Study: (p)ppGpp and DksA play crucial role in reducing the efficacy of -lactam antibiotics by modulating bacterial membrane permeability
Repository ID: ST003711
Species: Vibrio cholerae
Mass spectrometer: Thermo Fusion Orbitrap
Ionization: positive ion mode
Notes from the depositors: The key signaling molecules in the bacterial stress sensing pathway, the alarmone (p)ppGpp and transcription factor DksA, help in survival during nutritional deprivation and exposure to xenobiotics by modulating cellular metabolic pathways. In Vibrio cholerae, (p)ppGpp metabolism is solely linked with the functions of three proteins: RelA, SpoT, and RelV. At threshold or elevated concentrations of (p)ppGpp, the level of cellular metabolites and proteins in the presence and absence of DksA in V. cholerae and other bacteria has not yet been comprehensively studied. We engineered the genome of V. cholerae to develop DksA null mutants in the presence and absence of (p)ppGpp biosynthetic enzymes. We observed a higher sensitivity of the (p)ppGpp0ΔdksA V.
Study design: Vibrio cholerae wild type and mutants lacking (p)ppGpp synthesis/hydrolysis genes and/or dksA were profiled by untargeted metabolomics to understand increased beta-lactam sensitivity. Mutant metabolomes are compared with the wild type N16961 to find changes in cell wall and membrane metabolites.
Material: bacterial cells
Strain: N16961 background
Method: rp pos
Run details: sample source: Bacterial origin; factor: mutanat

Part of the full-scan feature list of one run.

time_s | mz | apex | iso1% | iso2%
143 | 298.0861 | 8.4e3 | - | -
143 | 79.0544 | 7.3e3 | - | -
143 | 135.9454 | 7.3e3 | - | -
143 | 300.0613 | 4.9e3 | - | -
143 | 205.1224 | 4.5e3 | - | -
143 | 617.1962 | 3.9e3 | - | -
143 | 175.1115 | 3.5e3 | - | -
143 | 117.1023 | 3.4e3 | - | -
143 | 105.9349 | 3.0e3 | - | -
143 | 173.0806 | 2.9e3 | - | -
144 | 325.0175 | 1.6e4 | - | -
144 | 315.0405 | 1.1e4 | - | -
144 | 542.0581 | 6.2e3 | - | -
144 | 179.1066 | 5.7e3 | - | -
144 | 302.1718 | 5.2e3 | - | -
144 | 543.0655 | 5.0e3 | - | -
144 | 282.2793 | 4.4e3 | - | -
146 | 313.0518 | 2.2e4 | - | -
146 | 343.9939 | 1.6e4 | - | -
146 | 569.0872 | 1.1e4 | - | -
146 | 513.1046 | 1.0e4 | - | -
146 | 149.0449 | 9.4e3 | - | -
146 | 573.0989 | 9.0e3 | - | -
146 | 383.0335 | 7.5e3 | - | -
146 | 90.9478 | 7.3e3 | - | -
146 | 275.1602 | 7.3e3 | - | -
146 | 334.9729 | 6.4e3 | - | -
146 | 235.1541 | 6.2e3 | - | -
146 | 289.0408 | 6.0e3 | - | -
146 | 241.1799 | 5.9e3 | - | -
146 | 609.0929 | 5.6e3 | - | -
146 | 74.0683 | 4.3e3 | - | -
146 | 433.0104 | 3.6e3 | - | -
148 | 298.0820 | 2.1e4 | - | -
148 | 283.0329 | 1.4e4 | - | -
148 | 331.2843 | 1.3e4 | - | -
148 | 426.1509 | 1.3e4 | - | -
148 | 237.2213 | 1.1e4 | - | -
148 | 123.0442 | 1.1e4 | - | -
148 | 173.1536 | 7.9e3 | - | -
148 | 387.0082 | 7.2e3 | - | -
148 | 596.1064 | 5.9e3 | - | -
148 | 137.0598 | 5.8e3 | - | -
148 | 431.0682 | 4.9e3 | - | -
148 | 241.2526 | 3.9e3 | - | -
148 | 104.0707 | 3.3e3 | - | -
148 | 125.0427 | 3.1e3 | - | -
150 | 136.0758 | 3.3e4 | - | -
150 | 345.0018 | 1.8e4 | - | -
150 | 352.0364 | 1.3e4 | - | -
150 | 227.2370 | 1.2e4 | - | -
150 | 533.1106 | 9.4e3 | - | -
150 | 470.1149 | 7.4e3 | - | -
150 | 631.0768 | 6.3e3 | - | -
150 | 327.0145 | 5.5e3 | - | -
150 | 347.0399 | 5.4e3 | - | -
150 | 361.0460 | 4.7e3 | - | -
150 | 365.0230 | 4.3e3 | - | -
150 | 133.0496 | 4.1e3 | - | -
150 | 119.0493 | 3.9e3 | - | -
150 | 203.1431 | 3.7e3 | - | -
150 | 196.1777 | 2.8e3 | - | -
151 | 87.0442 | 1.4e4 | - | -
151 | 448.1330 | 8.7e3 | - | -
151 | 128.0707 | 6.1e3 | - | -
151 | 468.1022 | 5.5e3 | - | -
151 | 387.0178 | 4.9e3 | - | -
151 | 234.0973 | 3.2e3 | - | -
153 | 149.9611 | 2.4e4 | - | -
153 | 199.2057 | 1.4e4 | - | -
153 | 535.1884 | 1.3e4 | - | -
153 | 246.1449 | 1.2e4 | - | -
153 | 225.1962 | 4.9e3 | - | -
153 | 193.1213 | 4.3e3 | - | -
153 | 117.0547 | 4.3e3 | - | -
153 | 161.1172 | 3.8e3 | - | -
155 | 406.3528 | 1.1e4 | - | -
155 | 154.0839 | 7.9e3 | - | -
155 | 290.1347 | 4.7e3 | - | -
155 | 70.0653 | 4.1e3 | - | -
155 | 256.1601 | 3.3e3 | - | -
157 | 167.1067 | 1.1e4 | - | -
157 | 338.0748 | 7.0e3 | - | -
157 | 143.1180 | 6.4e3 | - | -
157 | 163.9403 | 5.5e3 | - | -
157 | 299.1264 | 5.3e3 | - | -
157 | 203.1642 | 4.8e3 | - | -
157 | 93.0128 | 4.1e3 | - | -
157 | 251.2370 | 3.4e3 | - | -
157 | 174.0761 | 3.1e3 | - | -
158 | 130.9652 | 1.5e4 | - | -
158 | 201.1122 | 3.5e3 | - | -
158 | 272.2302 | 3.0e3 | - | -
160 | 125.0026 | 8.0e3 | - | -
160 | 172.1413 | 5.5e3 | - | -
160 | 169.0860 | 5.3e3 | - | -
160 | 195.1380 | 4.6e3 | - | -
160 | 302.1722 | 3.9e3 | - | -
160 | 101.0234 | 2.8e3 | - | -
162 | 148.9758 | 3.3e4 | - | -
162 | 177.9560 | 1.6e4 | - | -
162 | 136.9532 | 1.3e4 | - | -
162 | 224.0670 | 1.3e4 | - | -
162 | 133.1005 | 1.0e4 | - | -
162 | 122.0682 | 7.7e3 | - | -
162 | 184.9693 | 7.1e3 | - | -
162 | 83.0493 | 4.7e3 | - | -
162 | 442.3010 | 4.4e3 | - | -
162 | 96.0890 | 3.2e3 | - | -
162 | 144.1101 | 2.8e3 | - | -
164 | 225.0605 | 2.0e4 | - | -
164 | 260.1970 | 9.6e3 | - | -
164 | 248.9674 | 7.9e3 | - | -
164 | 193.1208 | 5.4e3 | - | -
164 | 223.1602 | 5.3e3 | - | -
164 | 313.2140 | 5.3e3 | - | -
164 | 375.1015 | 4.7e3 | - | -
164 | 270.2510 | 4.2e3 | - | -
164 | 211.1330 | 4.0e3 | - | -
164 | 237.1848 | 4.0e3 | - | -
164 | 90.0632 | 3.8e3 | - | -
164 | 143.0816 | 3.6e3 | - | -
164 | 341.2666 | 3.3e3 | - | -
164 | 141.0139 | 3.2e3 | - | -
164 | 206.1984 | 3.2e3 | - | -
166 | 219.1340 | 2.0e4 | - | -
166 | 213.2213 | 8.0e3 | - | -
166 | 185.1649 | 7.5e3 | - | -
166 | 183.1015 | 7.3e3 | - | -
166 | 449.1217 | 4.9e3 | - | -
166 | 113.0190 | 4.6e3 | - | -
166 | 252.1887 | 4.5e3 | - | -
166 | 113.0234 | 4.3e3 | - | -
166 | 146.0812 | 4.3e3 | - | -
166 | 131.9505 | 3.0e3 | - | -
166 | 161.1325 | 3.0e3 | - | -
167 | 217.1071 | 6.9e3 | - | -
167 | 251.2007 | 4.0e3 | - | -
167 | 159.0652 | 3.9e3 | - | -
167 | 285.2424 | 3.2e3 | - | -
167 | 112.0758 | 2.5e3 | - | -
169 | 406.3529 | 2.3e4 | 20 | -
169 | 154.0839 | 1.4e4 | - | -
169 | 392.3372 | 1.2e4 | - | -
169 | 418.3165 | 8.9e3 | - | -
169 | 247.1289 | 5.5e3 | - | -
169 | 258.2509 | 5.3e3 | - | -
169 | 260.1606 | 5.1e3 | - | -
169 | 673.0884 | 3.5e3 | - | -
169 | 173.0790 | 2.9e3 | - | -
169 | 362.1388 | 2.7e3 | - | -
171 | 464.1435 | 1.0e4 | - | -
171 | 357.0670 | 9.1e3 | - | -
171 | 118.0944 | 3.4e3 | - | -
171 | 165.1274 | 3.2e3 | - | -
173 | 145.1224 | 2.2e4 | - | -
173 | 130.9652 | 1.5e4 | - | -
173 | 356.0693 | 1.1e4 | - | -
173 | 151.1482 | 7.9e3 | - | -
173 | 203.1795 | 7.7e3 | - | -
173 | 175.1482 | 4.8e3 | - | -
173 | 272.2665 | 4.2e3 | - | -
173 | 406.1457 | 4.0e3 | - | -
173 | 392.2879 | 4.0e3 | - | -
173 | 181.0288 | 3.5e3 | - | -
173 | 465.1278 | 3.2e3 | - | -
174 | 141.0908 | 9.8e3 | - | -
174 | 233.1496 | 7.4e3 | - | -
174 | 323.0640 | 3.6e3 | - | -
174 | 306.2428 | 3.2e3 | - | -
174 | 218.1833 | 3.0e3 | - | -
174 | 176.9845 | 2.8e3 | - | -
176 | 202.0710 | 4.8e3 | - | -
176 | 146.9739 | 2.9e3 | - | -
178 | 157.0472 | 3.4e4 | - | -
178 | 285.2789 | 1.4e4 | - | -
178 | 219.0176 | 1.2e4 | - | -
178 | 183.1015 | 7.9e3 | - | -
178 | 384.1880 | 4.5e3 | - | -
178 | 148.0605 | 3.9e3 | - | -
178 | 116.0166 | 3.9e3 | - | -
180 | 281.0745 | 1.6e4 | - | -
180 | 249.1850 | 1.6e4 | - | -
180 | 130.9651 | 1.6e4 | - | -
180 | 309.0832 | 8.1e3 | - | -
180 | 464.1308 | 6.0e3 | - | -
180 | 164.0567 | 5.1e3 | - | -
180 | 201.1849 | 4.7e3 | - | -
180 | 302.1721 | 4.7e3 | - | -
180 | 282.2792 | 4.3e3 | - | -
182 | 390.1110 | 1.7e4 | - | -
182 | 291.1187 | 1.6e4 | - | -
182 | 160.0969 | 3.0e3 | - | -
183 | 657.1236 | 1.2e4 | - | -
183 | 163.1118 | 9.3e3 | - | -
183 | 209.1900 | 9.3e3 | - | -
183 | 77.0599 | 8.4e3 | - | -
183 | 225.1824 | 5.8e3 | - | -
183 | 431.0858 | 4.6e3 | - | -
183 | 241.2526 | 4.0e3 | - | -
183 | 155.1341 | 3.6e3 | - | -
183 | 175.1113 | 3.0e3 | - | -
185 | 308.0812 | 3.3e4 | 41 | -
185 | 635.1415 | 3.1e4 | 23 | -
185 | 99.1170 | 1.4e4 | - | -
185 | 149.1325 | 7.6e3 | - | -
185 | 164.9481 | 6.4e3 | - | -
185 | 239.2370 | 6.1e3 | - | -
185 | 667.0787 | 5.6e3 | - | -
185 | 193.1220 | 5.2e3 | - | -
185 | 711.1270 | 5.0e3 | - | -
185 | 169.0860 | 4.3e3 | - | -
185 | 266.9780 | 3.8e3 | - | -
185 | 107.9505 | 3.3e3 | - | -
185 | 206.0668 | 3.2e3 | - | -
185 | 214.1883 | 2.4e3 | - | -
187 | 101.0962 | 2.3e4 | - | -
187 | 130.9652 | 1.5e4 | - | -
187 | 85.0649 | 1.5e4 | - | -
187 | 265.0853 | 1.1e4 | - | -
187 | 326.0569 | 9.3e3 | - | -
187 | 637.1174 | 8.1e3 | - | -
187 | 651.1065 | 7.8e3 | - | -
187 | 374.1035 | 7.6e3 | - | -
187 | 248.0765 | 7.0e3 | - | -
189 | 125.1326 | 7.2e3 | - | -
189 | 455.4073 | 7.0e3 | - | -
189 | 156.1383 | 5.9e3 | - | -
189 | 259.2268 | 5.7e3 | - | -
189 | 237.1837 | 5.4e3 | - | -
189 | 197.1169 | 4.3e3 | - | -
189 | 143.0339 | 3.4e3 | - | -
189 | 107.0524 | 3.2e3 | - | -
189 | 253.1799 | 2.8e3 | - | -
190 | 220.0638 | 2.3e4 | - | -
190 | 149.0962 | 6.8e3 | - | -
190 | 199.1329 | 5.8e3 | - | -
190 | 375.1876 | 4.5e3 | - | -
190 | 313.1143 | 4.3e3 | - | -
190 | 173.0795 | 4.0e3 | - | -
190 | 187.0965 | 3.9e3 | - | -
190 | 180.1019 | 3.6e3 | - | -
192 | 299.2581 | 1.1e4 | 25 | -
192 | 449.1218 | 5.7e3 | - | -
192 | 223.1602 | 5.2e3 | - | -
192 | 107.0009 | 5.0e3 | - | -
192 | 86.0602 | 4.6e3 | - | -
192 | 322.9929 | 4.6e3 | - | -
192 | 206.1985 | 3.7e3 | - | -
192 | 177.0071 | 3.7e3 | - | -
192 | 630.0709 | 3.5e3 | - | -
194 | 82.0734 | 1.3e4 | - | -
194 | 167.1431 | 1.1e4 | - | -
194 | 297.2790 | 4.6e3 | - | -
194 | 100.0758 | 4.4e3 | - | -
194 | 223.0966 | 3.8e3 | - | -
194 | 138.0550 | 3.3e3 | - | -
196 | 141.1275 | 2.8e4 | - | -
196 | 165.1387 | 6.1e3 | - | -
196 | 128.1152 | 4.8e3 | - | -
196 | 520.1390 | 4.1e3 | - | -
196 | 239.1490 | 3.4e3 | - | -
196 | 450.1145 | 3.3e3 | - | -
196 | 113.0234 | 2.7e3 | - | -
197 | 148.9758 | 3.3e4 | - | -
197 | 215.1390 | 2.7e4 | - | -
197 | 127.0503 | 2.2e4 | - | -
197 | 139.0754 | 2.0e4 | - | -
197 | 225.0430 | 6.7e3 | - | -
197 | 189.0006 | 5.9e3 | - | -
197 | 166.9863 | 5.7e3 | - | -
197 | 86.1047 | 5.4e3 | - | -
197 | 280.0968 | 4.9e3 | - | -
197 | 158.1257 | 4.1e3 | - | -
197 | 201.1122 | 3.1e3 | - | -
197 | 115.0503 | 2.9e3 | - | -
199 | 133.1013 | 1.1e4 | - | -
199 | 197.1900 | 9.4e3 | - | -
199 | 141.0910 | 9.0e3 | - | -
199 | 372.3191 | 6.3e3 | - | -
199 | 174.1278 | 5.0e3 | - | -
199 | 278.1833 | 4.7e3 | - | -
199 | 143.0816 | 3.8e3 | - | -
199 | 141.0547 | 3.3e3 | - | -
201 | 217.2162 | 3.0e4 | - | -
201 | 111.0234 | 2.1e4 | - | -
201 | 183.1015 | 9.3e3 | - | -
201 | 373.0808 | 6.1e3 | - | -
201 | 177.9924 | 5.7e3 | - | -
201 | 187.1693 | 4.0e3 | - | -
201 | 250.2014 | 3.9e3 | - | -
201 | 152.0166 | 3.6e3 | - | -
201 | 267.2319 | 3.1e3 | - | -
203 | 276.1555 | 1.0e4 | - | -
203 | 233.1496 | 9.2e3 | - | -
203 | 310.2071 | 8.4e3 | - | -
203 | 227.9383 | 8.3e3 | - | -
203 | 383.1678 | 5.4e3 | - | -
203 | 129.0659 | 4.0e3 | - | -
203 | 113.0191 | 3.8e3 | - | -
203 | 428.3818 | 2.7e3 | - | -
205 | 169.0472 | 9.1e3 | - | -
205 | 228.1707 | 7.7e3 | - | -
205 | 227.1642 | 4.4e3 | - | -
205 | 178.9638 | 4.2e3 | - | -
205 | 144.1101 | 2.9e3 | - | -
206 | 205.1951 | 1.8e4 | - | -
206 | 259.0925 | 6.8e3 | - | -
206 | 91.0391 | 6.6e3 | - | -
206 | 179.1066 | 5.6e3 | - | -
206 | 255.1956 | 4.9e3 | - | -
206 | 321.3195 | 4.2e3 | - | -
206 | 117.0547 | 3.9e3 | - | -
206 | 100.0758 | 3.6e3 | - | -
206 | 90.0632 | 3.6e3 | - | -
208 | 346.1609 | 1.2e4 | - | -
208 | 159.1380 | 1.0e4 | - | -
208 | 288.2032 | 4.2e3 | - | -
208 | 74.0683 | 3.8e3 | - | -
210 | 306.0809 | 2.7e4 | - | -
210 | 121.0077 | 2.3e4 | - | -
210 | 334.1610 | 1.6e4 | - | -
210 | 141.0910 | 1.1e4 | - | -
210 | 333.1770 | 8.2e3 | - | -
210 | 362.1560 | 5.7e3 | - | -
210 | 115.0385 | 5.2e3 | - | -
210 | 280.9937 | 4.9e3 | - | -
210 | 375.2243 | 4.5e3 | - | -
210 | 139.1393 | 3.9e3 | - | -
210 | 245.9490 | 3.6e3 | - | -
210 | 176.9845 | 3.1e3 | - | -
210 | 104.0707 | 3.1e3 | - | -
212 | 141.1638 | 3.1e4 | - | -
212 | 99.0442 | 8.7e3 | - | -
212 | 130.0864 | 5.9e3 | - | -
212 | 218.2196 | 5.1e3 | - | -
212 | 142.1308 | 4.0e3 | - | -
212 | 81.0449 | 3.7e3 | - | -
212 | 279.2725 | 3.7e3 | - | -
212 | 189.1638 | 3.0e3 | - | -
213 | 260.1606 | 2.7e4 | - | -
213 | 230.6294 | 9.5e3 | - | -
213 | 680.1102 | 9.3e3 | - | -
213 | 279.1010 | 8.0e3 | - | -
213 | 211.2057 | 6.3e3 | - | -
213 | 147.0139 | 6.2e3 | - | -
213 | 223.1693 | 5.9e3 | - | -
213 | 253.2526 | 5.3e3 | - | -
213 | 237.1845 | 4.5e3 | - | -
213 | 229.1799 | 4.1e3 | - | -
215 | 441.2978 | 1.3e4 | 36 | -
215 | 221.1900 | 1.3e4 | - | -
215 | 107.9669 | 8.0e3 | - | -
215 | 155.0703 | 4.8e3 | - | -
215 | 594.1582 | 4.6e3 | - | -
215 | 207.2108 | 4.3e3 | - | -
215 | 313.1987 | 3.3e3 | - | -
215 | 83.0493 | 3.2e3 | - | -
217 | 751.1472 | 1.2e4 | - | -
217 | 181.0711 | 6.0e3 | - | -
217 | 654.0958 | 6.0e3 | - | -
217 | 375.1017 | 3.9e3 | - | -
217 | 148.0605 | 3.8e3 | - | -
217 | 95.0493 | 3.1e3 | - | -
219 | 148.9758 | 2.8e4 | - | -
219 | 453.2144 | 1.3e4 | 34 | -
219 | 535.1885 | 9.9e3 | - | -
219 | 255.1721 | 7.8e3 | - | -
219 | 108.0809 | 6.8e3 | - | -
219 | 773.1295 | 4.9e3 | - | -
219 | 165.1275 | 4.4e3 | - | -
219 | 520.1386 | 4.1e3 | - | -
219 | 226.1590 | 3.7e3 | - | -
219 | 189.1122 | 3.2e3 | - | -
219 | 179.1795 | 2.7e3 | - | -
220 | 180.1363 | 1.3e4 | - | -
220 | 304.1504 | 8.1e3 | - | -
220 | 203.1431 | 5.1e3 | - | -
220 | 205.1223 | 4.8e3 | - | -
220 | 142.1672 | 4.5e3 | - | -
220 | 201.1122 | 3.1e3 | - | -
222 | 234.0972 | 1.8e4 | - | -
222 | 139.0182 | 1.6e4 | - | -
222 | 402.0942 | 1.4e4 | - | -
222 | 225.2213 | 8.1e3 | - | -
222 | 702.0921 | 5.9e3 | - | -
222 | 140.0320 | 5.7e3 | - | -
222 | 223.1602 | 5.6e3 | - | -
222 | 215.2006 | 5.0e3 | - | -
222 | 226.1551 | 5.0e3 | - | -
222 | 225.1962 | 4.5e3 | - | -
222 | 139.1393 | 4.0e3 | - | -
222 | 116.0165 | 3.4e3 | - | -
222 | 93.0128 | 3.2e3 | - | -
224 | 129.0547 | 2.7e4 | - | -
224 | 249.0541 | 1.6e4 | - | -
224 | 361.2446 | 1.5e4 | - | -
224 | 318.1661 | 9.0e3 | - | -
224 | 143.0703 | 6.3e3 | - | -
224 | 128.1071 | 4.7e3 | - | -
